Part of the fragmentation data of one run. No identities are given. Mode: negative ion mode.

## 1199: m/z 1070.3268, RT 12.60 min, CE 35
m/e          INTENSITY
=========================
565.6183     1000
422.1978     319

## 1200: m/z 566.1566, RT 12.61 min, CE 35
m/e          INTENSITY
=========================
504.2379     1000
503.2781     605
404.2275     169
405.3813     32
385.2221     24
323.0096     22
504.8490     20

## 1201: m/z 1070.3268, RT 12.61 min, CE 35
m/e          INTENSITY
=========================
940.1494     1000
746.8953     781

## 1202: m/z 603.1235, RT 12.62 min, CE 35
m/e          INTENSITY
=========================
504.3674     1000
505.2314     658
503.6517     323
543.2524     246
440.3188     244
584.3049     238
471.3061     219
585.3309     153
259.0258     106
324.1833     64
531.1280     53
439.3106     49
441.1953     34
261.0741     31
341.1519     31
513.4230     29
505.9470     28
357.3175     26

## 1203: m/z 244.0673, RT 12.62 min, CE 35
m/e          INTENSITY
=========================
145.9809     1000
89.1485      694
214.4114     414
185.0828     266

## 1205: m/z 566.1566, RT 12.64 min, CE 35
m/e          INTENSITY
=========================
504.2202     1000
503.2650     705
404.1544     149
405.2601     58
324.1080     51
325.0679     29
429.2461     27
423.3931     22

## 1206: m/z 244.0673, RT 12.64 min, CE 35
m/e          INTENSITY
=========================
184.1803     1000
225.2648     729
201.0781     343
197.7257     174

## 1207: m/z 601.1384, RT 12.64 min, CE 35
m/e          INTENSITY
=========================
504.1878     1000
505.3026     415
584.2743     236
259.1002     129
440.2124     92
543.2756     85
471.3440     65
439.2859     35
259.8539     34
585.2816     32
240.9929     25
441.2819     25
513.2734     22

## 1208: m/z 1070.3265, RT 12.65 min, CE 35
m/e          INTENSITY
=========================
1052.2312    1000
811.2007     268

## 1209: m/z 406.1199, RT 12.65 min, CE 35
m/e          INTENSITY
=========================
343.2162     1000
165.0220     92
376.3809     51

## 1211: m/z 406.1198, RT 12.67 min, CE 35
m/e          INTENSITY
=========================
343.2114     1000
376.3053     51
165.0546     40
359.7350     27
361.0602     22

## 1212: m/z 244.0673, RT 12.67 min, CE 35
m/e          INTENSITY
=========================
199.8523     1000
225.1231     542
185.9188     262
163.0490     172
128.8621     167

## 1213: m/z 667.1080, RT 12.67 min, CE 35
m/e          INTENSITY
=========================
369.4916     1000
604.4682     555
281.1403     412
210.1820     311

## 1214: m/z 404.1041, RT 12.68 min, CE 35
m/e          INTENSITY
=========================
386.2441     1000
237.2068     596
341.1248     402
342.2766     391
180.8630     236
279.8958     198
256.0606     193
323.1492     191
306.0989     181
238.1578     157
358.1241     149
320.2236     132
221.2174     131
343.8780     111
340.1846     92

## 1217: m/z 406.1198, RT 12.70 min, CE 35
m/e          INTENSITY
=========================
343.1728     1000
240.1896     33
178.9885     30
346.3593     25
360.2859     22

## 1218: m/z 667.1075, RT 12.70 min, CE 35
m/e          INTENSITY
=========================
603.0248     1000
566.3581     649
539.1187     456
576.9795     402
223.2715     367
531.3599     289
421.3737     243
504.7371     231
485.0748     185
505.6002     132
305.0267     117
322.3833     109
479.2686     102

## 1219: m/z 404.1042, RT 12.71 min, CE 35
m/e          INTENSITY
=========================
386.2940     1000
179.0812     682
389.0669     573
237.2160     475
174.8794     308
341.0382     278
385.4166     275
242.1458     193
267.0226     167
368.7136     130
238.1123     114
292.2856     114

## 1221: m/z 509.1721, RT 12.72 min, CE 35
m/e          INTENSITY
=========================
164.9611     1000

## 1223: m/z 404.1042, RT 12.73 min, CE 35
m/e          INTENSITY
=========================
386.0107     1000
341.1946     441
238.2449     272
323.1740     253
386.7305     242
314.3728     187
242.1607     108
266.1030     47

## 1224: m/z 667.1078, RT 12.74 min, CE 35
m/e          INTENSITY
=========================
603.4375     1000
566.3632     461
323.1674     164
649.0829     113
538.9744     94
421.2584     78
604.3632     53
606.8713     35
531.2233     34
486.4786     24

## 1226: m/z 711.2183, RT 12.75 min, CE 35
m/e          INTENSITY
=========================
207.0623     1000
366.9927     111
619.6487     54
367.9835     39
665.4267     29
535.1653     25
399.0671     22

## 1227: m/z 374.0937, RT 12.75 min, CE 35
m/e          INTENSITY
=========================
356.3256     1000
311.3556     365
273.1158     142
155.1731     120
329.8904     56
149.0357     51

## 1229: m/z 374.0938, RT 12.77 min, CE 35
m/e          INTENSITY
=========================
356.2278     1000
311.1683     973
293.0997     378
314.3671     361

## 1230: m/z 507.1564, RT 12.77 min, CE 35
m/e          INTENSITY
=========================
165.0094     1000
162.8811     25

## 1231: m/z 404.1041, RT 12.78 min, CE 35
m/e          INTENSITY
=========================
285.4482     1000
299.0819     914
317.1639     360
316.3654     272
196.4278     229

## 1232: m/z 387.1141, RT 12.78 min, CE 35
m/e          INTENSITY
=========================
341.1551     1000

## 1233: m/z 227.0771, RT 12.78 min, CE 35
m/e          INTENSITY
=========================
181.0246     1000

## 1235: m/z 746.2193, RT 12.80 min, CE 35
m/e          INTENSITY
=========================
403.2465     1000

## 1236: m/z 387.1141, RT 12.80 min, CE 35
m/e          INTENSITY
=========================
341.1536     1000

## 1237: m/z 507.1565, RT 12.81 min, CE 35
m/e          INTENSITY
=========================
164.9479     1000

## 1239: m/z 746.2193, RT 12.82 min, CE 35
m/e          INTENSITY
=========================
405.0051     1000
703.5469     386
407.1212     290
582.2067     254
539.1978     202
403.1796     193

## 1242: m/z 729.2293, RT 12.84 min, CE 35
m/e          INTENSITY
=========================
666.4244     1000
357.2183     170
588.3383     147
385.0661     97
425.9490     82

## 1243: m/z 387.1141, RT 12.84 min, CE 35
m/e          INTENSITY
=========================
341.1368     1000

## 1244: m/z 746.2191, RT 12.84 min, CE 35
m/e          INTENSITY
=========================
243.1208     1000

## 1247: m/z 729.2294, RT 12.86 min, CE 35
m/e          INTENSITY
=========================
666.3359     1000
665.4348     323

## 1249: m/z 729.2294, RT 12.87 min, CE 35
m/e          INTENSITY
=========================
667.5666     1000
695.8098     667
666.3320     381

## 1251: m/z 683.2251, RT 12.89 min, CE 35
m/e          INTENSITY
=========================
341.1537     1000

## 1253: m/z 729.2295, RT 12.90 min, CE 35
m/e          INTENSITY
=========================
665.9883     1000

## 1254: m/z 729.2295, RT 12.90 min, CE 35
m/e          INTENSITY
=========================
683.5063     1000
447.2065     535
385.3015     299

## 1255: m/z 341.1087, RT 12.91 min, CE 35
m/e          INTENSITY
=========================
178.9891     1000
143.0249     190
112.9067     183
160.8833     177
118.9940     167
100.8530     56
130.8927     48
148.9183     40
125.0242     24

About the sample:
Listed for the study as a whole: Petroselinum crispum, blank sample
Mass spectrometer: LTQ-FT (Thermo Fisher Scientific)
This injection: tissue: root; treatment: cultivation shelf grown, 34S labeled; cultivar: Paramount; organism: Petroselinum crispum
Study: LC-MS analysis of parsley
Repository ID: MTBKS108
